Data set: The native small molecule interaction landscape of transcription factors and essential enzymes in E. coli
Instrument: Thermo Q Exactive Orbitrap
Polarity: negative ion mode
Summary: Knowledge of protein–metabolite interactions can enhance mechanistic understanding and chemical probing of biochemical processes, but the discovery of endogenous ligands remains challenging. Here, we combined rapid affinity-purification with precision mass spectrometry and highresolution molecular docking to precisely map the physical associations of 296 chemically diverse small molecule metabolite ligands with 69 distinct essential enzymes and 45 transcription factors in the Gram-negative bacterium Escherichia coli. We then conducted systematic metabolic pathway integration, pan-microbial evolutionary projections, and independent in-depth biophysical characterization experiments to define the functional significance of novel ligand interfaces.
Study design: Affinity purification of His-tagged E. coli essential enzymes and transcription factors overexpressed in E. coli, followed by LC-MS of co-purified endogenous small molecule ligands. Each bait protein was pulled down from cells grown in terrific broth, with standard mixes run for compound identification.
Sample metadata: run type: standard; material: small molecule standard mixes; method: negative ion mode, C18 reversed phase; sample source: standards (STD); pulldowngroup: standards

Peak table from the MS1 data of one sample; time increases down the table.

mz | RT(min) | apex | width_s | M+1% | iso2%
229.092 | 4.14 | 3.3e4 | 7 | - | -
411.239 | 4.14 | 3.2e4 | 43 | - | -
192.102 | 4.14 | 2.9e4 | 4 | - | -
369.191 | 4.14 | 2.7e4 | 74 | - | -
457.244 | 4.14 | 2.6e4 | 44 | - | -
359.011 | 4.14 | 2.4e4 | 5 | - | -
485.275 | 4.14 | 2.4e4 | 33 | - | -
247.066 | 4.14 | 2.4e4 | 5 | - | -
475.291 | 4.14 | 2.3e4 | 36 | - | -
275.150 | 4.14 | 2.2e4 | 71 | - | -
475.255 | 4.14 | 2.0e4 | 39 | - | -
545.296 | 4.14 | 2.0e4 | 35 | - | -
499.291 | 4.14 | 1.9e4 | 22 | - | -
375.057 | 4.14 | 1.9e4 | 5 | - | -
159.007 | 4.14 | 1.8e4 | 35 | - | -
435.222 | 4.14 | 1.5e4 | 9 | - | -
377.207 | 4.15 | 6.0e4 | 5 | - | -
409.040 | 4.15 | 5.2e4 | 7 | - | -
437.028 | 4.15 | 5.2e4 | 8 | - | -
505.265 | 4.15 | 4.8e4 | 8 | - | -
377.024 | 4.15 | 4.6e4 | 7 | - | -
243.032 | 4.15 | 4.1e4 | 10 | - | -
314.115 | 4.15 | 3.8e4 | 60 | - | -
243.066 | 4.15 | 3.5e4 | 15 | - | -
165.091 | 4.15 | 3.3e4 | 6 | - | -
229.942 | 4.15 | 2.9e4 | 47 | - | -
253.050 | 4.15 | 2.7e4 | 7 | - | -
569.120 | 4.15 | 2.7e4 | 4 | - | -
290.055 | 4.15 | 2.3e4 | 5 | - | -
459.227 | 4.15 | 2.3e4 | 7 | - | -
213.113 | 4.15 | 2.1e4 | 15 | - | -
515.322 | 4.15 | 1.8e4 | 8 | - | -
189.022 | 4.15 | 1.7e4 | 16 | - | -
217.086 | 4.17 | 6.3e4 | 4 | - | -
375.028 | 4.17 | 5.2e4 | 7 | - | -
185.521 | 4.17 | 5.1e4 | 4 | - | -
329.152 | 4.17 | 5.1e4 | 5 | - | -
445.114 | 4.17 | 4.9e4 | 7 | - | -
392.994 | 4.17 | 4.7e4 | 7 | - | -
205.122 | 4.17 | 4.7e4 | 4 | - | -
355.212 | 4.17 | 4.7e4 | 51 | - | -
473.275 | 4.17 | 4.3e4 | 46 | - | -
191.107 | 4.17 | 4.2e4 | 22 | - | -
520.993 | 4.17 | 4.0e4 | 8 | - | -
320.057 | 4.17 | 3.7e4 | 5 | - | -
235.133 | 4.17 | 3.3e4 | 4 | - | -
491.105 | 4.17 | 2.7e4 | 4 | - | -
609.342 | 4.17 | 2.7e4 | 5 | - | -
459.260 | 4.17 | 2.5e4 | 35 | - | -
533.296 | 4.17 | 2.3e4 | 29 | - | -
425.109 | 4.17 | 2.1e4 | 7 | - | -
473.239 | 4.17 | 2.0e4 | 52 | - | -
197.117 | 4.17 | 2.0e4 | 11 | - | -
208.990 | 4.17 | 1.9e4 | 42 | - | -
337.205 | 4.19 | 4.4e4 | 17 | - | -
231.142 | 4.19 | 2.4e4 | 21 | - | -
256.097 | 4.20 | 4.1e4 | 4 | - | -
547.312 | 4.20 | 2.2e4 | 45 | - | -
167.107 | 4.20 | 1.7e4 | 7 | - | -
305.048 | 4.22 | 3.3e4 | 38 | - | -
301.129 | 4.22 | 1.8e4 | 14 | - | -
295.155 | 4.24 | 4.6e4 | 7 | - | -
307.194 | 4.24 | 3.6e4 | 21 | - | -
251.165 | 4.26 | 3.7e4 | 24 | - | -
469.157 | 4.27 | 5.4e4 | 11 | - | -
397.158 | 4.27 | 3.7e4 | 18 | - | -
340.916 | 4.27 | 2.6e4 | 8 | - | -
408.873 | 4.27 | 2.0e4 | 7 | - | -
226.965 | 4.27 | 1.9e4 | 7 | - | -
422.870 | 4.27 | 1.8e4 | 7 | - | -
239.092 | 4.27 | 1.6e4 | 5 | - | -
376.878 | 4.29 | 6.5e4 | 13 | - | -
372.901 | 4.29 | 3.8e4 | 14 | - | -
444.865 | 4.29 | 3.6e4 | 20 | - | -
506.835 | 4.29 | 3.4e4 | 14 | - | -
352.934 | 4.29 | 3.4e4 | 38 | - | -
367.231 | 4.29 | 3.3e4 | 18 | - | -
344.867 | 4.29 | 3.1e4 | 8 | - | -
268.886 | 4.29 | 3.1e4 | 9 | - | -
290.934 | 4.29 | 2.9e4 | 39 | - | -
235.170 | 4.29 | 2.8e4 | 5 | - | -
191.945 | 4.29 | 2.7e4 | 36 | - | -
390.893 | 4.29 | 2.6e4 | 10 | - | -
490.857 | 4.29 | 2.5e4 | 10 | - | -
250.919 | 4.29 | 2.5e4 | 10 | - | -
282.936 | 4.29 | 2.5e4 | 7 | - | -
292.913 | 4.29 | 2.5e4 | 13 | - | -
324.897 | 4.29 | 2.4e4 | 36 | - | -
214.948 | 4.29 | 2.4e4 | 10 | - | -
308.907 | 4.29 | 2.4e4 | 19 | - | -
328.890 | 4.29 | 2.3e4 | 11 | - | -
428.888 | 4.29 | 2.2e4 | 8 | - | -
266.890 | 4.29 | 2.2e4 | 5 | - | -
324.939 | 4.29 | 2.2e4 | 5 | - | -
370.891 | 4.29 | 2.1e4 | 9 | - | -
360.901 | 4.29 | 2.1e4 | 5 | - | -
460.860 | 4.29 | 2.0e4 | 5 | - | -
459.296 | 4.29 | 1.9e4 | 15 | - | -
219.845 | 4.29 | 1.8e4 | 8 | - | -
154.897 | 4.29 | 1.7e4 | 5 | - | -
412.854 | 4.29 | 1.6e4 | 4 | - | -
157.050 | 4.29 | 1.5e4 | 8 | - | -
308.891 | 4.31 | 3.5e4 | 15 | - | -
368.912 | 4.31 | 3.2e4 | 18 | - | -
310.931 | 4.31 | 3.1e4 | 9 | - | -
245.175 | 4.31 | 2.9e4 | 11 | - | -
276.948 | 4.31 | 2.9e4 | 35 | - | -
335.222 | 4.31 | 2.8e4 | 20 | - | -
232.914 | 4.31 | 2.6e4 | 16 | - | -
440.889 | 4.31 | 2.6e4 | 9 | - | -
418.894 | 4.31 | 2.5e4 | 15 | - | -
333.207 | 4.31 | 2.2e4 | 10 | - | -
296.882 | 4.31 | 2.0e4 | 8 | - | -
292.926 | 4.31 | 2.0e4 | 7 | - | -
162.967 | 4.31 | 1.8e4 | 11 | - | -
502.860 | 4.31 | 1.8e4 | 7 | - | -
282.907 | 4.31 | 1.5e4 | 5 | - | -
299.081 | 4.33 | 5.6e4 | 4 | - | -
369.228 | 4.35 | 3.2e4 | 43 | - | -
241.217 | 4.35 | 2.7e4 | 78 | - | -
471.296 | 4.35 | 2.2e4 | 18 | - | -
341.160 | 4.35 | 1.9e4 | 10 | - | -
467.021 | 4.36 | 4.3e4 | 8 | - | -
235.022 | 4.36 | 3.9e4 | 105 | - | -
554.254 | 4.36 | 3.5e4 | 7 | - | -
441.014 | 4.36 | 2.9e4 | 8 | - | -
385.188 | 4.36 | 2.8e4 | 17 | - | -
459.026 | 4.36 | 2.5e4 | 7 | - | -
459.223 | 4.36 | 1.9e4 | 9 | - | -
345.040 | 4.38 | 6.6e4 | 8 | - | -
217.078 | 4.38 | 6.2e4 | 8 | - | -
405.223 | 4.38 | 6.1e4 | 7 | - | -
457.164 | 4.38 | 5.7e4 | 8 | - | -
257.048 | 4.38 | 5.7e4 | 15 | - | -
451.043 | 4.38 | 5.7e4 | 9 | - | -
263.072 | 4.38 | 5.3e4 | 8 | - | -
641.289 | 4.38 | 5.3e4 | 6 | - | -
253.111 | 4.38 | 5.1e4 | 4 | - | -
190.018 | 4.38 | 4.9e4 | 127 | - | -
269.020 | 4.38 | 4.6e4 | 7 | - | -
291.160 | 4.38 | 4.6e4 | 8 | - | -
337.063 | 4.38 | 4.4e4 | 8 | - | -
234.026 | 4.38 | 4.4e4 | 120 | - | -
351.079 | 4.38 | 4.3e4 | 8 | - | -
286.051 | 4.38 | 3.8e4 | 7 | - | -
275.093 | 4.38 | 3.5e4 | 7 | - | -
345.155 | 4.38 | 3.5e4 | 115 | - | -
439.198 | 4.38 | 3.4e4 | 8 | - | -
353.035 | 4.38 | 2.8e4 | 7 | - | -
415.270 | 4.38 | 2.7e4 | 31 | - | -
381.228 | 4.38 | 2.6e4 | 36 | - | -
433.209 | 4.38 | 2.5e4 | 16 | - | -
301.238 | 4.38 | 2.5e4 | 8 | - | -
281.248 | 4.38 | 2.0e4 | 12 | - | -
212.969 | 4.38 | 1.9e4 | 8 | - | -
477.234 | 4.38 | 1.8e4 | 13 | - | -
317.196 | 4.38 | 1.8e4 | 15 | - | -
403.270 | 4.38 | 1.6e4 | 7 | - | -
293.098 | 4.40 | 6.5e4 | 8 | - | -
647.133 | 4.40 | 3.0e4 | 6 | - | -
385.154 | 4.40 | 2.9e4 | 4 | - | -
491.043 | 4.40 | 2.8e4 | 7 | - | -
314.241 | 4.40 | 2.6e4 | 8 | - | -
553.013 | 4.40 | 2.4e4 | 9 | - | -
317.124 | 4.40 | 2.3e4 | 38 | - | -
519.029 | 4.40 | 2.2e4 | 7 | - | -
202.926 | 4.40 | 2.0e4 | 5 | - | -
347.092 | 4.40 | 1.7e4 | 6 | - | -
306.045 | 4.42 | 4.9e4 | 105 | - | -
395.060 | 4.42 | 3.2e4 | 8 | - | -
381.246 | 4.42 | 2.7e4 | 8 | - | -
258.179 | 4.42 | 2.2e4 | 5 | - | -
198.953 | 4.42 | 2.0e4 | 14 | - | -
315.217 | 4.43 | 4.0e4 | 17 | - | -
405.051 | 4.43 | 2.0e4 | 6 | - | -
503.285 | 4.43 | 2.0e4 | 13 | - | -
407.010 | 4.45 | 6.5e4 | 14 | - | -
301.202 | 4.45 | 5.6e4 | 33 | - | -
375.293 | 4.45 | 2.8e4 | 8 | - | -
251.126 | 4.45 | 2.8e4 | 19 | - | -
303.053 | 4.45 | 2.8e4 | 9 | - | -
465.234 | 4.45 | 2.2e4 | 15 | - | -
261.082 | 4.45 | 2.1e4 | 8 | - | -
433.222 | 4.47 | 6.3e4 | 9 | - | -
367.248 | 4.47 | 6.1e4 | 19 | - | -
535.180 | 4.47 | 6.0e4 | 4 | - | -
535.009 | 4.47 | 5.8e4 | 8 | - | -
327.073 | 4.47 | 5.7e4 | 8 | - | -
304.071 | 4.47 | 5.5e4 | 3 | - | -
261.074 | 4.47 | 5.5e4 | 9 | - | -
391.040 | 4.47 | 4.8e4 | 10 | - | -
347.036 | 4.47 | 4.1e4 | 7 | - | -
473.038 | 4.47 | 4.1e4 | 8 | - | -
409.007 | 4.47 | 2.6e4 | 9 | - | -
174.023 | 4.47 | 2.5e4 | 97 | - | -
513.186 | 4.47 | 2.4e4 | 7 | - | -
343.139 | 4.47 | 2.1e4 | 15 | - | -
389.042 | 4.48 | 6.0e4 | 18 | - | -
191.014 | 4.48 | 4.6e4 | 120 | - | -
449.239 | 4.48 | 3.5e4 | 61 | - | -
